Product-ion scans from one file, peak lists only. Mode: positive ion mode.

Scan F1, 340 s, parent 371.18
mz,intensity
79.05,3
81.07,8
91.05,16
95.09,3
103.05,11
107.09,3
109.07,10
123.08,5
135.08,3
159.04,84
177.05,100
203.11,5
207.07,64
247.10,3

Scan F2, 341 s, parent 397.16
mz,intensity
215.03,100
397.16,6

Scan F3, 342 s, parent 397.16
mz,intensity
215.03,100
397.16,50

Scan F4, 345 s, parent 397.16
mz,intensity
52.54,50
57.03,46
64.19,53
65.23,55
102.31,53
106.32,52
122.20,53
161.47,53
184.00,65
187.97,54
215.03,100
221.12,88
271.07,61

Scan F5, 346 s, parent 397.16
mz,intensity
215.03,100
397.16,50

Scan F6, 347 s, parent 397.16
mz,intensity
63.96,3
130.30,3
146.88,4
148.75,4
150.60,3
215.03,100
221.13,4

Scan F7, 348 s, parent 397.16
mz,intensity
215.03,100
216.01,5
216.03,2
397.16,59

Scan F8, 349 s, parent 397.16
mz,intensity
74.63,7
142.13,8
142.17,7
153.61,6
215.03,100
221.12,9
279.05,7
283.44,8

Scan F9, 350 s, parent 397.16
mz,intensity
52.84,72
52.84,77
70.58,78
78.44,78
95.70,90
111.85,86
116.74,80
140.48,73
187.61,77
199.36,76
221.13,100
362.64,93

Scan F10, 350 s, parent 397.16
mz,intensity
50.20,3
215.03,100
216.01,13
216.03,6
291.52,3
304.24,5
397.16,55

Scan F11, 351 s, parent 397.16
mz,intensity
59.62,79
82.49,77
85.56,84
102.15,81
114.85,88
131.48,95
146.30,79
162.71,84
205.05,100
213.32,86
221.13,92
231.97,87

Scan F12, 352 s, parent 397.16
mz,intensity
52.45,10
56.55,10
58.38,13
60.27,10
70.73,11
82.80,12
86.58,13
93.25,12
141.44,12
188.58,12
215.03,100
221.12,15
230.92,15

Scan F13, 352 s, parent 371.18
mz,intensity
109.06,3
159.12,6
165.13,6
177.05,4
177.13,11
207.07,100
247.10,8
353.18,4
371.19,3

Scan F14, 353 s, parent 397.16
mz,intensity
53.86,6
54.66,6
105.34,8
127.96,5
137.69,6
159.59,6
215.03,100
216.01,12
216.03,22
252.06,7
334.36,7
397.16,64

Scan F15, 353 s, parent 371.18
mz,intensity
159.12,6
165.13,6
177.13,9
207.06,100
247.10,8
353.18,3
371.19,3

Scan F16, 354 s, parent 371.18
mz,intensity
107.09,4
159.04,16
159.12,2
177.05,23
207.06,100
247.10,4

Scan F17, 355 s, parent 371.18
mz,intensity
109.06,2
159.12,3
165.13,3
177.13,9
207.07,100
216.29,10
247.10,3
371.18,7

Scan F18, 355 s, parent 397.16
mz,intensity
182.71,16
215.03,91
216.31,100
253.67,19
309.59,18

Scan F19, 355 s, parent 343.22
mz,intensity
159.04,28
172.51,20
175.67,22
177.05,27
207.07,100
260.66,24

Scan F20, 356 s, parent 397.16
mz,intensity
63.23,75
70.60,100
78.11,83
80.46,80
113.67,93
115.10,82
121.95,81
148.10,78
171.47,86
192.85,83
203.10,76
221.13,90
239.67,80
243.08,87

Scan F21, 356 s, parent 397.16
mz,intensity
68.02,6
84.57,7
141.41,8
186.24,7
215.03,100
216.02,37
397.16,55

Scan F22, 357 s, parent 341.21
mz,intensity
56.42,94
59.67,100
61.48,84
71.65,92
75.90,99
121.32,98
150.87,97

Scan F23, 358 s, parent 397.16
mz,intensity
54.63,8
69.36,8
87.20,8
90.76,9
95.82,7
107.96,7
201.49,8
215.03,100
216.01,16
216.03,23
373.07,8
397.16,46

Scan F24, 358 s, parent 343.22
mz,intensity
89.02,11
97.61,11
115.73,14
137.60,12
183.30,12
208.48,14
216.61,62
217.72,12
278.07,12
304.25,13
343.22,100
